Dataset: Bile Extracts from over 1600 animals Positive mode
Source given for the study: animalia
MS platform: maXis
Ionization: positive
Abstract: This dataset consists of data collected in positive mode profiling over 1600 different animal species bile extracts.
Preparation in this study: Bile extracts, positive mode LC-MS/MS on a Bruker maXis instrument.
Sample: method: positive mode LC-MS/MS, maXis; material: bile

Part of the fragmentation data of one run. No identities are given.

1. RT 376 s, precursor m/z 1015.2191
high, above 30% of base peak: 363.073 / 349.058
mid, 10-30%: 364.077 / 350.062
low, below 10%: 367.070

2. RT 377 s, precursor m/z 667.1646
high, above 30% of base peak: 327.076
mid, 10-30%: 341.091 / 328.081
low, below 10%: 342.096

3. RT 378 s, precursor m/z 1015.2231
high, above 30% of base peak: 363.074 / 349.058
mid, 10-30%: 364.075 / 350.060
low, below 10%: 367.067

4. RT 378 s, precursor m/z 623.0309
high, above 30% of base peak: 623.031 / 558.018 / 540.004 / 477.989
mid, 10-30%: 541.017 / 475.992 / 455.987 / 415.960 / 413.976 / 393.965 / 331.953 / 299.123
low, below 10%: 559.017 / 539.910 / 496.000 / 479.011 / 478.978 / 457.982 / 414.963 / 411.974 / 391.955 / 373.982 / 353.956 / 351.961 / 333.949 / 329.963 / 327.070 / 309.950 / 301.137 / 297.242 / 292.916 / 291.933 / 290.932 / 289.940 / 287.951 / 247.932

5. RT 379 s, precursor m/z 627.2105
high, above 30% of base peak: 301.139
mid, 10-30%: 349.057 / 302.143
low, below 10%: 350.063

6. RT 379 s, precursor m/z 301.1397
high, above 30% of base peak: 301.138 / 271.083
mid, 10-30%: 215.015 / 184.070
low, below 10%: 297.051 / 279.061 / 276.055 / 272.082 / 271.050 / 253.075 / 246.012 / 245.076 / 240.099 / 235.065 / 211.097 / 210.965 / 204.125 / 190.951 / 185.081 / 183.120 / 170.999 / 167.061 / 165.044 / 155.082 / 124.999

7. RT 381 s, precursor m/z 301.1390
high, above 30% of base peak: 301.137 / 271.083
mid, 10-30%: 167.055
low, below 10%: 298.056 / 285.099 / 284.089 / 274.052 / 266.755 / 265.063 / 259.013 / 255.214 / 254.068 / 253.161 / 253.066 / 253.001 / 245.075 / 245.033 / 241.985 / 236.064 / 228.965 / 215.021 / 202.009 / 199.028 / 198.015 / 191.889 / 187.022 / 185.014 / 164.973 / 160.998 / 149.050 / 132.943

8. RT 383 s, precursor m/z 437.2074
high, above 30% of base peak: 353.125 / 315.073 / 297.063 / 195.013
mid, 10-30%: 427.069 / 409.189 / 371.006 / 298.067 / 279.054 / 271.084 / 259.012 / 251.076 / 241.001 / 223.040 / 204.018
low, below 10%: 428.072 / 427.197 / 410.189 / 389.017 / 371.137 / 354.132 / 335.113 / 316.079 / 307.132 / 283.086 / 279.105 / 265.072 / 261.041 / 253.075 / 232.052 / 229.005 / 222.993 / 215.024 / 204.981 / 186.006 / 149.022

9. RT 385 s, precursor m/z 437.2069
high, above 30% of base peak: 409.188 / 353.126 / 315.075 / 297.063 / 241.001 / 195.013
mid, 10-30%: 427.064 / 371.005 / 298.066 / 283.085 / 279.053 / 271.084 / 259.013 / 251.077 / 223.043 / 204.016
low, below 10%: 428.074 / 427.197 / 410.188 / 401.093 / 389.015 / 372.010 / 371.141 / 354.128 / 335.119 / 320.083 / 316.077 / 261.037 / 253.070 / 242.004 / 240.957 / 232.048 / 222.992 / 204.981 / 186.007 / 149.024

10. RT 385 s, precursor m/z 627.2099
high, above 30% of base peak: 301.139
mid, 10-30%: 349.057 / 302.142
low, below 10%: 350.060

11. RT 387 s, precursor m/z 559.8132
high, above 30% of base peak: 506.360 / 420.734 / 353.126 / 315.074 / 297.062 / 240.096 / 184.074 / 104.108
mid, 10-30%: 507.367 / 495.238 / 477.230 / 477.182 / 430.239 / 421.228 / 360.245 / 359.242 / 359.206 / 354.135 / 341.310 / 341.240 / 301.129 / 298.059 / 291.151 / 271.082 / 253.077 / 241.089 / 215.023 / 158.040
low, below 10%: 429.723 / 371.134 / 316.084 / 311.186 / 241.001 / 228.971 / 228.097 / 105.112

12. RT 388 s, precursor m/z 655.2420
high, above 30% of base peak: 327.076 / 301.139
mid, 10-30%: 377.088 / 302.143
low, below 10%: 378.091 / 328.081

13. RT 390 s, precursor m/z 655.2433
high, above 30% of base peak: 377.087 / 327.076 / 301.139
mid, 10-30%: 328.080 / 302.141
low, below 10%: 378.084 / 233.039

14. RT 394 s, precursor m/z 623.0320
high, above 30% of base peak: 327.076 / 301.139
mid, 10-30%: 623.029 / 540.002 / 349.055 / 328.078
low, below 10%: 558.020 / 541.011 / 477.988 / 475.994 / 455.991 / 413.972 / 393.967 / 149.024

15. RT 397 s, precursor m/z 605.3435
high, above 30% of base peak: 315.154
mid, 10-30%: 327.190 / 316.158
low, below 10%: 328.190 / 245.077 / 163.037

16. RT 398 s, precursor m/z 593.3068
high, above 30% of base peak: 315.155 / 301.139
mid, 10-30%: 316.158
low, below 10%: 302.143 / 245.078

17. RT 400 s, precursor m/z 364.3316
high, above 30% of base peak: 364.331
mid, 10-30%: 271.081
low, below 10%: 361.005 / 344.026 / 343.027 / 336.346 / 325.016 / 315.074 / 301.147 / 297.064 / 288.969 / 278.154 / 272.083 / 263.078 / 262.039 / 261.026 / 257.022 / 253.071 / 248.980 / 246.103 / 233.083 / 233.058 / 219.044 / 215.025 / 175.079 / 171.029 / 167.060 / 149.023 / 140.080 / 139.076 / 127.078 / 126.062 / 124.057 / 102.926

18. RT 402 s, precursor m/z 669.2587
high, above 30% of base peak: 391.104 / 301.138
mid, 10-30%: 392.108 / 327.076 / 302.143
low, below 10%: 328.077

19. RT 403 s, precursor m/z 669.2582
high, above 30% of base peak: 391.104 / 301.139
mid, 10-30%: 392.110 / 302.143
low, below 10%: 327.077

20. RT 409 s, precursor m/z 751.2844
high, above 30% of base peak: 425.212
mid, 10-30%: 426.216 / 365.190
low, below 10%: 427.217 / 281.136

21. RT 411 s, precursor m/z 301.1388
high, above 30% of base peak: 301.139
mid, 10-30%: 271.077
low, below 10%: 297.054 / 271.053 / 245.085 / 217.052 / 202.014 / 197.015 / 190.954 / 185.027 / 134.103

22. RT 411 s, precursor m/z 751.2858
high, above 30% of base peak: 425.212
mid, 10-30%: 426.219 / 365.194
low, below 10%: 425.110 / 366.197 / 301.139 / 281.134

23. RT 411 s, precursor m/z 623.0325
high, above 30% of base peak: 540.007 / 327.078 / 301.139
mid, 10-30%: 623.033 / 558.017 / 477.986 / 349.056
low, below 10%: 620.446 / 619.437 / 475.991 / 455.983 / 415.969 / 413.976 / 393.968 / 351.960 / 331.952 / 328.078 / 149.025

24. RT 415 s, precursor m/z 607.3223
high, above 30% of base peak: 329.170 / 301.139
mid, 10-30%: 330.173 / 245.079
low, below 10%: 302.140

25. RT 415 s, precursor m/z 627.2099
high, above 30% of base peak: 301.138
mid, 10-30%: 349.057 / 302.142

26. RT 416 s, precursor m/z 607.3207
high, above 30% of base peak: 329.169 / 301.140
mid, 10-30%: 330.175
low, below 10%: 342.162 / 302.141 / 246.086 / 245.070

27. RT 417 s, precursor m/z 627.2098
high, above 30% of base peak: 301.139
mid, 10-30%: 349.058 / 302.142

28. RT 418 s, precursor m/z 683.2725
high, above 30% of base peak: 405.118 / 301.139
mid, 10-30%: 406.120 / 355.273 / 302.142
low, below 10%: 423.126 / 407.131 / 403.190 / 359.213 / 356.219 / 355.225 / 354.212 / 354.161 / 349.059 / 302.093 / 301.091

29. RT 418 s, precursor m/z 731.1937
high, above 30% of base peak: 405.120 / 349.059 / 184.073
mid, 10-30%: 406.121 / 403.183 / 301.141
low, below 10%: 727.532 / 451.081 / 446.135 / 424.099 / 407.191 / 407.138 / 406.261 / 404.163 / 383.257 / 350.033 / 327.070 / 301.110 / 273.020 / 272.982 / 191.111 / 184.042 / 175.031 / 173.098 / 149.989 / 134.999

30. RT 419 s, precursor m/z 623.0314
high, above 30% of base peak: 623.033 / 540.009 / 327.078 / 301.138
mid, 10-30%: 558.019 / 477.987 / 455.986 / 393.969 / 349.059
low, below 10%: 541.006 / 475.996 / 457.976 / 415.973 / 413.973 / 331.951 / 328.081 / 149.025

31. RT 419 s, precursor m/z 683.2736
high, above 30% of base peak: 405.121 / 301.140
mid, 10-30%: 406.121 / 355.226 / 302.145
low, below 10%: 403.188 / 356.221 / 355.281 / 355.187 / 353.190 / 349.051 / 303.150

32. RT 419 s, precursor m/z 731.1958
high, above 30% of base peak: 405.121 / 349.055 / 184.074
mid, 10-30%: 406.115
low, below 10%: 545.510 / 455.316 / 455.214 / 450.190 / 449.206 / 446.149 / 409.283 / 409.239 / 406.018 / 401.262 / 357.078 / 350.053 / 348.999 / 331.974 / 301.140 / 207.141 / 201.967 / 190.919 / 186.084 / 185.081 / 184.030

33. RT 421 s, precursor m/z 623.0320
high, above 30% of base peak: 623.034 / 540.005 / 327.078 / 301.138
mid, 10-30%: 558.015 / 477.994 / 475.991 / 455.986 / 393.967 / 349.057
low, below 10%: 541.013 / 415.972 / 413.971 / 333.955 / 331.953 / 328.081 / 289.943 / 149.023

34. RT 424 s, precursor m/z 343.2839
high, above 30% of base peak: 327.077 / 301.137
mid, 10-30%: 328.085 / 302.140
low, below 10%: 341.094 / 264.265 / 251.050 / 233.033 / 184.076 / 153.067 / 152.061 / 124.999

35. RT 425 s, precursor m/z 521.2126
high, above 30% of base peak: 521.210 / 149.025
mid, 10-30%: 299.124 / 245.074 / 184.071 / 150.028
low, below 10%: 519.298 / 339.287 / 317.145 / 300.121 / 277.143 / 203.067 / 173.039 / 124.995 / 120.966 / 104.107

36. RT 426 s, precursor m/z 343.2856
high, above 30% of base peak: 327.078 / 301.140
mid, 10-30%: 328.077 / 302.142 / 233.037
low, below 10%: 326.978 / 265.274 / 264.261 / 251.048 / 229.103 / 184.071 / 153.069

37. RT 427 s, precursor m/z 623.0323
high, above 30% of base peak: 623.030 / 540.008 / 343.184 / 301.140
mid, 10-30%: 558.011 / 477.992 / 475.988 / 455.986 / 393.970 / 349.059 / 344.185 / 327.077
low, below 10%: 541.002 / 415.968 / 413.973 / 395.971 / 351.957 / 331.954 / 328.076 / 302.139 / 289.942 / 287.944 / 149.023

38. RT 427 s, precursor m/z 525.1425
high, above 30% of base peak: 525.139 / 341.306 / 184.072
mid, 10-30%: 354.299
low, below 10%: 469.067 / 469.042 / 411.373 / 342.310 / 341.254 / 300.129 / 149.018 / 123.086 / 109.095 / 105.085 / 104.106

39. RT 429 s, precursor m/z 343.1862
high, above 30% of base peak: 327.075
mid, 10-30%: 343.187 / 328.082 / 302.144 / 301.143 / 264.268 / 251.054 / 233.035 / 184.072 / 153.068 / 152.059
low, below 10%: 341.103 / 328.012 / 327.149 / 301.099 / 265.274 / 252.034 / 248.043 / 245.111 / 245.074 / 244.199 / 234.045 / 229.097 / 228.092 / 216.026 / 215.021 / 207.116 / 171.083 / 170.073 / 154.072 / 153.013 / 149.028

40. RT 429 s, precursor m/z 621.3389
high, above 30% of base peak: 540.008 / 343.186 / 327.079 / 301.137
mid, 10-30%: 558.020 / 541.014 / 477.986 / 475.989 / 455.988 / 415.975 / 413.971 / 393.969 / 344.188
low, below 10%: 478.983 / 457.981 / 395.956 / 391.976 / 373.957 / 353.953 / 352.943 / 351.957 / 345.195 / 343.105 / 331.957 / 329.960 / 328.081 / 302.141 / 291.942 / 290.931 / 289.945 / 287.947 / 269.939 / 245.932 / 245.078 / 125.992
